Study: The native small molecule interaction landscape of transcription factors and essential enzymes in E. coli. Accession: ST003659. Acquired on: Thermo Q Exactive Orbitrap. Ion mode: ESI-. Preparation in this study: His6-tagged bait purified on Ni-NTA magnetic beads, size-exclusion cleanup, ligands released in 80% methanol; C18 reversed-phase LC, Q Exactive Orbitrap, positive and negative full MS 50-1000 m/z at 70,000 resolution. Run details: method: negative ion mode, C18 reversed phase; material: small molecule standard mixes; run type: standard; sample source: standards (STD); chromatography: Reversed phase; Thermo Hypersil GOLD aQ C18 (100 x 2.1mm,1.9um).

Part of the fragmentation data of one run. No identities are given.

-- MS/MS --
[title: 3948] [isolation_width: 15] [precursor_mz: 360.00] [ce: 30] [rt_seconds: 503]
  (57.03 | 20)
  (118.96 | 18)
  (130.98 | 49)
  (132.98 | 34)
  (146.96 | 100)
  (158.98 | 36)
  (160.98 | 25)
  (174.96 | 71)
  (209.00 | 22)
  (353.34 | 28)

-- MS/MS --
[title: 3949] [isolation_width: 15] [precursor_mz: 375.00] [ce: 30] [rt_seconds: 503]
  (57.03 | 8)
  (87.01 | 9)
  (97.06 | 6)
  (118.96 | 10)
  (146.96 | 100)
  (174.96 | 98)
  (196.94 | 7)
  (236.91 | 8)
  (264.90 | 12)
  (304.91 | 17)

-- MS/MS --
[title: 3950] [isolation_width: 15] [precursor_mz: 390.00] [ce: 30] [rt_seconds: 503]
  (57.03 | 65)
  (83.05 | 43)
  (87.01 | 68)
  (97.06 | 45)
  (132.98 | 39)
  (146.96 | 96)
  (160.98 | 35)
  (174.96 | 45)
  (236.91 | 70)
  (264.90 | 100)

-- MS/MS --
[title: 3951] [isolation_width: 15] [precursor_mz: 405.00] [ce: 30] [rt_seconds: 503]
  (57.03 | 22)
  (87.01 | 33)
  (97.06 | 22)
  (130.98 | 70)
  (132.98 | 23)
  (146.96 | 100)
  (158.98 | 33)
  (164.93 | 22)
  (174.96 | 70)
  (274.96 | 25)

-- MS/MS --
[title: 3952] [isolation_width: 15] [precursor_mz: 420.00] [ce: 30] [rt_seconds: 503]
  (57.03 | 8)
  (118.97 | 9)
  (130.98 | 16)
  (132.98 | 14)
  (146.96 | 100)
  (158.98 | 11)
  (160.98 | 13)
  (174.95 | 95)
  (248.92 | 10)
  (276.92 | 21)

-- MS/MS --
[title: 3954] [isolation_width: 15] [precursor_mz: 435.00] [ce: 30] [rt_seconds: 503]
  (57.03 | 4)
  (87.01 | 4)
  (118.96 | 7)
  (146.96 | 91)
  (164.93 | 4)
  (174.95 | 100)
  (175.96 | 5)
  (264.90 | 8)
  (304.91 | 22)
  (340.92 | 4)

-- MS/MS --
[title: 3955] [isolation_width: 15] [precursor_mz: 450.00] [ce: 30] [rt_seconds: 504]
  (57.03 | 38)
  (87.01 | 35)
  (97.06 | 30)
  (146.96 | 83)
  (174.95 | 100)
  (234.94 | 25)
  (264.90 | 44)
  (278.92 | 22)
  (338.95 | 24)
  (354.93 | 24)

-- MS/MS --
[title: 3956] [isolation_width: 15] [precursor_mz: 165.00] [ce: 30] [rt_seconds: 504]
  (68.99 | 100)
  (86.99 | 3)
  (102.99 | 25)
  (103.99 | 3)
  (104.99 | 5)
  (118.96 | 5)
  (130.98 | 30)
  (131.98 | 5)
  (132.98 | 11)
  (136.93 | 3)

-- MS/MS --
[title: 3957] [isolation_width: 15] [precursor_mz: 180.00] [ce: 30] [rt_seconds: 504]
  (90.97 | 2)
  (118.96 | 56)
  (146.96 | 100)
  (147.96 | 3)
  (150.95 | 3)
  (168.96 | 2)
  (174.95 | 5)

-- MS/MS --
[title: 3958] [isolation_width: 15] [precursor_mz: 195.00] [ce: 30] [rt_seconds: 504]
  (57.03 | 13)
  (61.99 | 34)
  (152.97 | 10)
  (154.95 | 22)
  (155.11 | 13)
  (160.98 | 24)
  (168.96 | 100)
  (182.98 | 22)
  (186.97 | 12)
  (191.11 | 13)

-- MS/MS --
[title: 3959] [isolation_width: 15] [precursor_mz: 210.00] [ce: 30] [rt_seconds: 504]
  (144.01 | 35)
  (168.96 | 70)
  (182.98 | 100)
  (183.98 | 10)
  (184.97 | 9)
  (196.99 | 13)
  (197.99 | 47)
  (200.99 | 10)
  (204.03 | 16)
  (207.01 | 9)

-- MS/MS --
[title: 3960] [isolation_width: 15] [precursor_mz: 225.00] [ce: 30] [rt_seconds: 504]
  (102.99 | 12)
  (130.98 | 42)
  (132.98 | 18)
  (146.96 | 18)
  (152.97 | 21)
  (158.98 | 22)
  (166.98 | 24)
  (180.96 | 16)
  (194.98 | 22)
  (196.99 | 100)
